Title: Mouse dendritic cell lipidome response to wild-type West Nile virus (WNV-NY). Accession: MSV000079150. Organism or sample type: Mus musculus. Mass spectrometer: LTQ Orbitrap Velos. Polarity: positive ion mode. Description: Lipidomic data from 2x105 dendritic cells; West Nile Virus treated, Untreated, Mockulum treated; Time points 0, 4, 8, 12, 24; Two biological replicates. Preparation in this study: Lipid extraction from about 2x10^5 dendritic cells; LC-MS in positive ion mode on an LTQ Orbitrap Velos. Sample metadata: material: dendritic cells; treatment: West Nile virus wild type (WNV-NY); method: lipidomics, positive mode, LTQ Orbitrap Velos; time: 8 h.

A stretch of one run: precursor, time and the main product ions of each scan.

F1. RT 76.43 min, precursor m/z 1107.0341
strong, >15%:
805.7574, 833.7814, 861.8656
weak, <15%:
451.5067, 665.5980, 693.7062, 721.6521, 777.6256, 889.9285, 1089.1960

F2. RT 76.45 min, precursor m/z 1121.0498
strong, >15%:
679.6940, 707.6772, 735.7775, 749.8235, 819.7388, 833.8948, 847.8971, 875.9731, 889.9358, 1103.1122

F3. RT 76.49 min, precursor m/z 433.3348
strong, >15%:
98.9849, 149.0243, 210.9511, 244.9983
weak, <15%:
147.1177, 195.0278, 196.9698, 208.9543, 321.0309, 377.0913

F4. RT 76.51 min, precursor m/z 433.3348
strong, >15%:
127.1000, 141.1263, 149.0230, 275.1140, 289.1564, 293.1730, 321.0347, 322.9633, 377.1295, 415.5066

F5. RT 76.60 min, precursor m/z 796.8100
strong, >15%:
508.5086, 509.6508, 523.5484, 537.5840, 551.5900, 655.6827, 779.8423
weak, <15%:
524.7519, 525.7155, 761.7053

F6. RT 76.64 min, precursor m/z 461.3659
strong, >15%:
99.1288, 141.0712, 155.0567, 289.1231, 303.2737, 307.2010, 321.2132, 443.3918
weak, <15%:
83.1123, 149.0417

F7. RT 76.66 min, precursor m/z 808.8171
strong, >15%:
367.3521, 395.4261, 423.4491, 451.4845, 479.5236
weak, <15%:
339.3400, 437.5180, 493.4972, 535.6505, 537.5184

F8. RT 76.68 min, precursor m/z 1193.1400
strong, >15%:
890.9481, 891.9160, 918.9916, 919.9285
weak, <15%:
862.9998, 864.0839, 889.9636, 892.9120, 917.9325, 1175.2972

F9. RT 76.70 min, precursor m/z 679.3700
strong, >15%:
623.5194, 660.9738, 661.6328, 662.4993
weak, <15%:
303.2217, 317.1163, 359.2861, 401.8502, 619.5187, 652.8766

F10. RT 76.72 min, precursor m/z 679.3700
strong, >15%:
423.4746, 441.4666, 501.4125, 661.6744, 662.6866
weak, <15%:
484.3930, 523.2855, 619.0907, 620.7128, 623.5159

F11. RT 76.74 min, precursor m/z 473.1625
strong, >15%:
195.1016, 237.0887
weak, <15%:
237.9626, 347.4109, 413.2037, 417.3003, 427.3909, 431.5154, 455.3987, 456.2646

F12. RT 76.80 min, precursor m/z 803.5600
strong, >15%:
219.1320, 220.1599, 730.4071, 785.0785, 785.9600, 786.6622
weak, <15%:
221.1273, 561.4983, 673.5084, 767.9644

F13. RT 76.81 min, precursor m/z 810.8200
strong, >15%:
184.0745, 537.4877
weak, <15%:
209.0479, 215.1637, 222.7986, 454.1459, 551.5109, 558.3215, 568.5872, 803.2318

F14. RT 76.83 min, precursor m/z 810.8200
strong, >15%:
396.4133, 423.4916, 425.5156, 452.4848, 453.5328, 509.5362, 537.5565, 551.5746, 565.6635, 793.6234

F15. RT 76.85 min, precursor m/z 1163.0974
strong, >15%:
861.8567, 889.8461
weak, <15%:
423.4819, 749.6187, 777.8314, 862.8981, 875.8025, 904.0437, 917.9211, 1144.1716

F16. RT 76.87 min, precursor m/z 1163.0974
strong, >15%:
861.8350, 889.8304
weak, <15%:
451.4629, 479.7039, 749.7184, 777.8707, 805.8944, 833.7468, 917.8273, 1145.2465

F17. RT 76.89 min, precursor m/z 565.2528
strong, >15%:
309.3654, 335.2123, 509.2222, 547.4670
weak, <15%:
241.2922, 271.2830, 281.3322, 282.3221, 327.3703, 453.1635

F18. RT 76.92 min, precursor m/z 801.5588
strong, >15%:
219.1207, 784.6967
weak, <15%:
203.1769, 219.8487, 560.3156, 672.4534, 727.6152, 728.4735, 782.8904, 784.0037

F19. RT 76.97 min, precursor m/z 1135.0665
strong, >15%:
833.8719, 861.8219, 889.9048
weak, <15%:
535.6847, 665.6436, 749.7975, 777.9684, 805.9276, 834.5878, 918.0487

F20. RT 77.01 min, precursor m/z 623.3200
strong, >15%:
434.1592, 623.3210
weak, <15%:
117.0108, 272.2092, 353.1921, 361.0985, 417.1621, 433.1577, 435.1634, 511.1953

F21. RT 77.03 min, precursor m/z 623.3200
strong, >15%:
417.1719, 510.2436, 511.2525, 566.3016, 567.3317
weak, <15%:
272.2409, 336.2695, 337.2996, 361.1961, 434.2606

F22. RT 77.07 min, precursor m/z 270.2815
strong, >15%:
158.1600, 252.2544
weak, <15%:
159.1967, 200.1790, 210.2007, 212.2443, 224.2307, 238.2977, 241.1994, 253.2720

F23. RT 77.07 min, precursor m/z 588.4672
strong, >15%:
142.1238, 203.0843, 270.2972, 280.2582, 322.3112, 441.9057, 554.5729

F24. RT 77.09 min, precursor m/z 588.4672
strong, >15%:
142.1473, 340.3684, 518.4661, 533.2924, 546.6207, 552.4764, 553.3575, 554.7432, 570.7458, 571.5618

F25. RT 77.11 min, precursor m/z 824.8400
strong, >15%:
424.4874, 508.5243, 509.4288, 537.4828, 551.5131, 565.6556, 807.8470
weak, <15%:
354.2996, 382.3800, 523.5593

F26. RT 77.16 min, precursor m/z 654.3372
strong, >15%:
95.0861, 97.0672, 196.8844, 367.9716, 379.8579, 499.1412, 583.1965, 590.1434, 598.2252, 635.6628

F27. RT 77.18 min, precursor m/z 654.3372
strong, >15%:
637.2727
weak, <15%:
283.2072, 323.3397, 331.1609, 509.7883, 598.3185, 599.4498, 619.6454, 635.7205, 638.2324

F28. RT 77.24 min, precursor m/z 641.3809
strong, >15%:
90.9021, 95.0862, 123.1184, 133.8522, 137.1329, 195.0377, 270.2501, 313.8967, 616.4086, 626.9388

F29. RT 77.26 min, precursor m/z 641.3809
strong, >15%:
195.0568, 584.3939, 585.5349, 622.8605, 623.7574, 624.6405, 632.6999
weak, <15%:
283.3207, 340.0668, 515.4548

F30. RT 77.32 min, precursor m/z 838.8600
strong, >15%:
395.4714, 423.4431, 451.5096, 452.4882, 453.4961, 508.7656, 509.7029, 537.6920, 551.5421, 565.6926

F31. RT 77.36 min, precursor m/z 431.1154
strong, >15%:
237.1507, 318.9377, 320.9099, 413.2988
weak, <15%:
208.9156, 210.9339, 322.0518, 343.1266, 375.2386, 414.2519

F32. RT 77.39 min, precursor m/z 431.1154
strong, >15%:
237.2201, 318.9944, 320.9058, 375.2528, 413.3207
weak, <15%:
209.0031, 211.0844, 343.1656, 371.1810, 389.1212

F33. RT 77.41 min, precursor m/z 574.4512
strong, >15%:
128.0640, 447.4554, 495.5563, 514.3508, 532.6216, 538.5907, 540.7112, 546.5544, 556.7102, 557.5248

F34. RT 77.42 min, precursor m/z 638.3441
strong, >15%:
526.1876, 582.2503
weak, <15%:
337.0266, 338.0269, 393.0890, 394.0921, 469.1187, 470.1248, 525.1833, 581.2463

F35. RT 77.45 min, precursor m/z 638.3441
strong, >15%:
581.3041, 582.2783
weak, <15%:
525.3669, 526.2277, 583.3345, 620.0310, 620.8187, 621.4805

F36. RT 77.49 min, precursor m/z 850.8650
strong, >15%:
381.3639, 409.4177, 423.4599, 451.4698, 465.4989, 479.5352, 507.5742, 535.6632, 577.6915
weak, <15%:
521.6642

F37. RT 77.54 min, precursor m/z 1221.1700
strong, >15%:
918.9226, 919.9462
weak, <15%:
889.8807, 891.9697, 917.9683, 920.9019, 947.2075, 947.9573, 970.0013, 1202.3315

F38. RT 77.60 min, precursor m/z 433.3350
strong, >15%:
98.9850, 149.0244, 244.9995, 377.0938
weak, <15%:
147.1183, 208.9519, 210.9518, 304.1710, 321.0306, 357.0454

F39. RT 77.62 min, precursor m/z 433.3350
strong, >15%:
99.0928, 127.1102, 141.1406, 275.1398, 289.1625, 293.0979, 307.2164, 321.0315, 377.1358, 415.4522

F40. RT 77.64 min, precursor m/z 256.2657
strong, >15%:
179.1619, 180.0699, 186.2151, 196.1574, 206.2046, 214.2625, 228.1895, 238.2371, 239.2181
weak, <15%:
113.9982

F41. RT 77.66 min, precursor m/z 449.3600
strong, >15%:
85.1016, 141.0595, 142.1019, 289.2183, 290.1686, 291.1435, 308.1545, 309.2606, 389.3697, 431.4405

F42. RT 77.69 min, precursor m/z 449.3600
strong, >15%:
141.0897, 142.1711, 289.1062, 290.1163, 291.1582, 308.2463, 309.2322, 431.3440, 432.2526
weak, <15%:
307.2425

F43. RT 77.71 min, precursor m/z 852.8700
strong, >15%:
453.5119, 466.3985, 480.4464, 508.5852, 509.5265, 536.6639, 537.5679, 551.7103, 579.6862, 835.3038

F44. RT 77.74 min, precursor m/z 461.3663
strong, >15%:
99.1193, 141.0669, 155.1322, 289.1356, 303.0836, 307.1614, 321.1601, 443.5440
weak, <15%:
149.0069, 452.9979

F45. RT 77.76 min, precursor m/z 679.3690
strong, >15%:
194.9221, 275.0272, 413.4285, 489.5074, 555.5519, 621.4933, 645.8419, 660.9658, 661.6447, 662.6107

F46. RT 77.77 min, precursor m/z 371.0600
strong, >15%:
195.0376
weak, <15%:
116.9689, 118.9846, 159.0162, 192.8992, 268.9519, 310.9990, 329.0097, 353.0465, 371.0569

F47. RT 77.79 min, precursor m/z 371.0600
strong, >15%:
194.9848, 259.1539, 328.9919, 353.0873, 355.0622
weak, <15%:
128.9578, 146.9572, 241.0651, 294.9877, 311.0396

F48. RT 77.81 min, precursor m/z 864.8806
strong, >15%:
395.4843, 423.4247, 451.5486, 479.5865, 493.5815, 507.6167, 535.5549
weak, <15%:
563.6917, 846.7587, 847.9734

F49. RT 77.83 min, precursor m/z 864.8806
strong, >15%:
423.3912, 451.4299, 479.5110, 507.4913
weak, <15%:
367.3511, 409.3885, 465.4585, 535.6909, 847.3026, 848.0168

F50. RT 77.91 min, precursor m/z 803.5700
strong, >15%:
219.1292, 220.1841, 221.1728, 730.4370, 785.8197, 786.5441
weak, <15%:
549.4413, 710.3218, 767.4307, 784.6655

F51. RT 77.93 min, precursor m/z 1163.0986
strong, >15%:
861.9451, 889.8940, 917.9719
weak, <15%:
833.8279, 857.3405, 874.5493, 876.0439, 890.5366, 1037.0096, 1093.1646

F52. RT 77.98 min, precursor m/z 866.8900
strong, >15%:
452.4258, 481.7649, 508.5612, 536.6757, 565.5507, 593.6843, 866.8827
weak, <15%:
451.3728, 537.6007, 848.7728

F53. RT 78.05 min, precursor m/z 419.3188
strong, >15%:
149.0514, 261.1548, 275.0965, 401.4112
weak, <15%:
113.0860, 167.0889, 293.2076, 363.2328, 383.4058, 402.3486

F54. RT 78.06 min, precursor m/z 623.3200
strong, >15%:
623.3215
weak, <15%:
117.0107, 147.1180, 148.1209, 245.0007, 377.0953, 378.1001, 433.1573, 434.1602, 435.1633

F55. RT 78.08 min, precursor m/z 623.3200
strong, >15%:
417.1807, 510.2676, 511.2035, 566.2858, 567.2515
weak, <15%:
336.2274, 337.2029, 361.0484, 433.1776, 434.0785

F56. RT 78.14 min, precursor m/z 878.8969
strong, >15%:
409.4979, 423.4543, 437.5163, 451.5049, 465.5443, 493.5583, 521.6593, 579.6235, 605.7145, 861.8164

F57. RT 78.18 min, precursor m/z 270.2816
strong, >15%:
158.1158, 252.2686
weak, <15%:
151.1005, 158.8606, 166.9806, 194.1242, 210.1126, 228.1976, 235.0403, 253.1465

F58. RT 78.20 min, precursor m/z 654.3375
strong, >15%:
637.4827
weak, <15%:
409.4583, 581.4615, 594.7170, 598.4272, 618.5944, 619.7395, 635.7366, 636.7880, 638.4925

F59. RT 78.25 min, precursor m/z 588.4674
strong, >15%:
142.0235, 195.0668, 306.3247, 383.2579, 461.4298, 528.4336, 532.5734, 543.4424, 570.6431, 571.4643

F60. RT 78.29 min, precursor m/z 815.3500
strong, >15%:
184.0676, 195.0774, 797.0726, 798.0886
weak, <15%:
374.4174, 757.0096, 759.9550, 766.0645, 771.8134, 784.0205

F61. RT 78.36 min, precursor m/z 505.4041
strong, >15%:
487.4836, 488.3384
weak, <15%:
367.4450, 401.2847, 417.2465, 428.3584, 429.2430, 445.4459, 478.2295, 496.7943

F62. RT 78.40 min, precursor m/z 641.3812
strong, >15%:
195.0467, 487.2781, 581.4713, 585.6953, 607.6945, 623.6426, 624.5021
weak, <15%:
413.4414, 420.7392, 607.0658

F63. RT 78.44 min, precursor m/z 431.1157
strong, >15%:
237.0580, 318.9215, 320.9928, 343.0806, 375.2421, 413.2621
weak, <15%:
208.9906, 211.0625, 341.3356, 414.3676

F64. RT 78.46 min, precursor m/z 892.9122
strong, >15%:
423.4260, 451.4499, 479.5659, 507.5803, 535.6857, 674.3575
weak, <15%:
437.4473, 521.5157, 874.9463, 875.8756

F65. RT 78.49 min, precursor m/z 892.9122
strong, >15%:
395.4808, 451.5518, 479.5501, 507.6674, 535.6827, 875.9584
weak, <15%:
493.6515, 521.7066, 858.8356, 874.8815

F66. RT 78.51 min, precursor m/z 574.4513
strong, >15%:
128.0928, 327.2403, 447.3917, 514.5038, 515.7092, 530.2997, 533.0767, 539.8568, 556.5420, 557.5160

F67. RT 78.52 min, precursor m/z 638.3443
strong, >15%:
526.1870, 582.2498
weak, <15%:
147.1178, 337.0252, 338.0304, 393.0893, 394.0924, 470.1243, 525.1847, 581.2458

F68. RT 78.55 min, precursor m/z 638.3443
strong, >15%:
581.3024, 582.2679
weak, <15%:
526.2478, 583.2234, 620.7484, 621.4217

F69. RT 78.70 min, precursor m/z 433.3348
strong, >15%:
98.9849, 149.0243, 244.9987
weak, <15%:
147.1169, 208.9544, 210.9511, 321.0294, 372.9294, 377.0946, 419.2760

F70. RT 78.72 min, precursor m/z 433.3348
strong, >15%:
127.0978, 141.0740, 275.1399, 289.1866, 293.2570, 307.2767, 320.9898, 322.8777, 377.1993, 415.4403

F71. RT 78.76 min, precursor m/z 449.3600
strong, >15%:
85.0828, 141.1806, 142.0867, 143.1840, 289.1437, 290.1875, 291.2265, 308.1886, 309.3010, 431.4233

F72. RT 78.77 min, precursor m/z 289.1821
strong, >15%:
116.9101, 172.9729, 174.9157
weak, <15%:
98.9850, 106.0870, 121.0293, 144.9420, 162.9742, 175.9321, 229.0342

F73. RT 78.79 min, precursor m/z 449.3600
strong, >15%:
99.1139, 141.0713, 142.1057, 143.1899, 289.2131, 290.1668, 291.1893, 308.3070, 309.2610, 431.4216

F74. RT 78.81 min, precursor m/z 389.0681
strong, >15%:
283.3382, 343.2674, 345.4002, 371.2761, 372.2760
weak, <15%:
187.2137, 277.2119, 279.2513, 329.3489, 370.1691

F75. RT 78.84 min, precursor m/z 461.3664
strong, >15%:
141.0672, 155.0415, 289.0196, 303.0787, 307.1303, 321.1840
weak, <15%:
148.9305, 166.9737, 443.3944, 444.4763

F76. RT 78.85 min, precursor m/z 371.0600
strong, >15%:
195.0375
weak, <15%:
116.9689, 118.9846, 159.0161, 192.8989, 268.9518, 310.9989, 329.0096, 353.0464, 371.0568

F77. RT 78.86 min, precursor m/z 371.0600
strong, >15%:
194.9521, 259.1616, 328.9870, 353.0797, 355.0524
weak, <15%:
129.0480, 147.0838, 241.1220, 295.0139, 311.0573

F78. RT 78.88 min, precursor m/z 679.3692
strong, >15%:
455.4852, 525.8472, 573.4451, 661.6550, 662.7330
weak, <15%:
473.4755, 475.2463, 567.5195, 619.3802, 643.7753

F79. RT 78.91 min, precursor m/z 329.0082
strong, >15%:
98.9850, 195.0375
weak, <15%:
116.9689, 174.9936, 176.9905, 184.8573, 268.2654, 268.9515

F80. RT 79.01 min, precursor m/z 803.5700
strong, >15%:
203.2487, 219.1632, 220.1322, 221.1050, 730.5807, 785.8914, 786.6078
weak, <15%:
505.9302, 729.0319, 769.1503

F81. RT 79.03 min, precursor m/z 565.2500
strong, >15%:
335.1007, 509.2386, 547.5441
weak, <15%:
271.2572, 279.0887, 281.3045, 309.3401, 371.0718, 453.1613, 548.5908

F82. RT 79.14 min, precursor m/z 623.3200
strong, >15%:
117.0109, 434.1598, 623.3215
weak, <15%:
271.2071, 272.2120, 361.1000, 417.1614, 433.1571, 435.1619, 511.1944

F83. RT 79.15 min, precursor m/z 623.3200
strong, >15%:
417.1070, 510.2552, 511.2299, 566.2467, 567.2300
weak, <15%:
336.2802, 337.1936, 361.1461, 434.1143, 605.6315

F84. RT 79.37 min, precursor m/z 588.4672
strong, >15%:
142.1523, 291.3439, 415.4326, 483.6957, 512.0198, 540.4392, 570.3826, 571.3984
weak, <15%:
278.2585, 520.3082

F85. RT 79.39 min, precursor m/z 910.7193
strong, >15%:
405.4293, 609.8772, 666.6672, 722.8395, 788.9445, 793.0444, 814.7131, 831.9302, 867.0049, 901.6353

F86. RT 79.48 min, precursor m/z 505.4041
strong, >15%:
478.2346, 487.3997, 488.3055
weak, <15%:
147.1508, 281.0179, 282.8215, 444.4337, 445.4604, 455.5082, 497.4329

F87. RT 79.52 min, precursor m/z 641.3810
strong, >15%:
195.0836, 585.4321, 623.5447, 624.5347
weak, <15%:
340.0535, 419.4077, 429.3610, 435.4960, 583.4009, 625.3269

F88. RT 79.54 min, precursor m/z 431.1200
strong, >15%:
98.9850, 208.9547, 210.9517
weak, <15%:
174.1485, 195.0391, 316.9290, 318.9242, 320.9212, 361.0287, 413.0781

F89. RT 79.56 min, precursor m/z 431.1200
strong, >15%:
237.0471, 319.0147, 320.8915, 343.1431, 375.2098, 413.1937
weak, <15%:
208.9413, 321.9080, 395.2339, 414.3159

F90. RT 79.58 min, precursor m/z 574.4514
strong, >15%:
128.0563, 254.2264, 260.1169, 292.1680, 309.9970, 433.9501, 447.4417, 530.6160, 556.5746, 557.5564

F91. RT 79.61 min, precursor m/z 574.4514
strong, >15%:
128.0003, 195.0820, 292.2644, 427.3863, 434.2941, 447.3492, 513.5330, 538.5853, 556.5290, 557.5226

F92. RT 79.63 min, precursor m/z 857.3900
strong, >15%:
195.0469, 237.1033, 609.8662, 764.5682, 794.8577, 816.0190, 821.7626, 838.9934, 839.8866, 840.6367

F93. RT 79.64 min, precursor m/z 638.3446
strong, >15%:
526.1870, 581.2483, 582.2504
weak, <15%:
147.1191, 337.0255, 338.0315, 393.0890, 394.0927, 470.1283, 525.1837

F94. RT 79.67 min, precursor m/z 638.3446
strong, >15%:
581.3855, 582.3234
weak, <15%:
526.2252, 583.3455, 621.3566

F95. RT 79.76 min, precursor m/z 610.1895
strong, >15%:
221.0859, 239.0962, 285.0121, 299.0637, 355.0724
weak, <15%:
149.0458, 281.0534, 400.9872, 415.0385, 418.9973

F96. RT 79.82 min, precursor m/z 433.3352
strong, >15%:
98.9849, 149.0243, 210.9514, 244.9981
weak, <15%:
147.1169, 208.9543, 249.0526, 377.0936, 407.9803

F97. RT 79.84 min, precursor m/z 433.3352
strong, >15%:
127.1616, 141.1197, 149.0164, 275.0745, 289.1189, 293.2181, 320.9655, 322.9761, 377.1339, 415.4000

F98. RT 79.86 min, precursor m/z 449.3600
strong, >15%:
141.1306, 142.1479, 143.1182, 289.0473, 290.1305, 291.1804, 308.2601, 309.2355, 431.4332, 432.4542

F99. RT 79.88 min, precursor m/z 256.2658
strong, >15%:
144.1128, 180.0724, 184.1125, 196.2372, 199.2039, 200.1047, 223.2185, 224.2195, 238.2386, 239.1151

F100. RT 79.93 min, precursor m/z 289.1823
strong, >15%:
85.1050, 228.9514, 233.2722, 247.1944, 259.8358, 271.3308, 272.2861
weak, <15%:
107.1267, 211.1959, 230.1154

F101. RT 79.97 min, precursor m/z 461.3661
strong, >15%:
141.1170, 155.1024, 289.0158, 303.0955, 307.1274, 321.1852
weak, <15%:
149.0357, 443.2252, 444.5410, 452.8551

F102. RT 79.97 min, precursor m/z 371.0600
strong, >15%:
195.0375
weak, <15%:
116.9689, 118.9845, 159.0162, 192.8990, 268.9518, 310.9988, 329.0095, 353.0463, 371.0567

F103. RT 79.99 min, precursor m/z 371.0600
strong, >15%:
194.9837, 259.2245, 328.9742, 353.0974, 355.0291
weak, <15%:
129.0001, 146.9958, 268.8326, 294.9512, 310.9037

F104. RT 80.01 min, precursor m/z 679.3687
strong, >15%:
399.4544, 576.6693, 661.5474, 662.5427
weak, <15%:
194.9355, 598.5370, 621.4338, 623.3712, 637.3618, 659.6884

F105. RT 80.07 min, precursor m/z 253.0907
strong, >15%:
175.0924, 177.0034, 193.0209, 195.1014, 211.0133, 235.1963
weak, <15%:
111.1315, 168.9902, 217.1662, 221.1356

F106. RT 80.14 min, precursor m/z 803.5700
strong, >15%:
219.1395, 220.1840, 784.9727, 786.2921, 786.9648
weak, <15%:
203.1872, 204.1857, 221.2038, 448.2980, 710.2849

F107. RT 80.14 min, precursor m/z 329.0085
strong, >15%:
98.9850, 116.9689, 195.0376, 268.2657
weak, <15%:
118.9846, 174.9935, 176.9906, 184.8569, 268.9520, 310.9991

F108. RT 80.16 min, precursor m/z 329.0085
strong, >15%:
251.0554, 252.9441, 268.2387, 311.0518
weak, <15%:
175.0154, 176.9418, 195.0373, 259.0968, 310.3794, 312.1668

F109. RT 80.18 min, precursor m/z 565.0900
strong, >15%:
335.2006, 371.1178, 509.2316
weak, <15%:
271.2890, 279.2416, 281.3033, 309.3453, 453.2087, 505.3705, 547.8230

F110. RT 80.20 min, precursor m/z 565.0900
strong, >15%:
335.1219, 509.2099
weak, <15%:
271.3133, 279.1519, 281.2881, 309.2844, 371.0824, 453.2240, 546.8890, 547.7775

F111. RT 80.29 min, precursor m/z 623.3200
strong, >15%:
117.0110, 623.3220
weak, <15%:
272.2117, 387.1513, 417.1612, 429.0674, 433.1568, 434.1611, 435.1619, 511.1942

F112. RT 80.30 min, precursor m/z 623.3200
strong, >15%:
417.1561, 510.2506, 511.2462, 566.3622, 567.2792
weak, <15%:
273.2897, 337.2579, 361.1566, 429.1682, 434.2756

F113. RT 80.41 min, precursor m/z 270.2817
strong, >15%:
158.0677, 252.1616
weak, <15%:
172.1106, 196.0095, 200.0909, 210.1767, 211.8269, 212.8337, 228.1384, 253.1157

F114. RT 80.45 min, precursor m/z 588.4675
strong, >15%:
142.1177, 371.0097, 400.2776, 476.5716, 514.5125, 528.2731, 543.4088, 553.3989, 570.5535, 571.3870

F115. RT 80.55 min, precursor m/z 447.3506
strong, >15%:
85.0717, 99.1092, 141.0700, 289.1065, 307.1496
weak, <15%:
83.0725, 149.0079, 167.0045, 429.3780

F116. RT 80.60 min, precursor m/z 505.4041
strong, >15%:
487.4845, 488.3615
weak, <15%:
227.1797, 283.2118, 287.3499, 357.2423, 377.2876, 445.3770, 478.2331, 489.1807

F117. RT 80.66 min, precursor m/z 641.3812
strong, >15%:
195.0322, 583.5281, 585.3474, 623.5928, 632.7690
weak, <15%:
293.3229, 311.2741, 531.6528, 555.6804, 600.4222

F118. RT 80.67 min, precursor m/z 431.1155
strong, >15%:
98.9850, 208.9546
weak, <15%:
195.0365, 210.9511, 212.1231, 273.3159, 316.9276, 343.0196, 361.0270, 413.0770
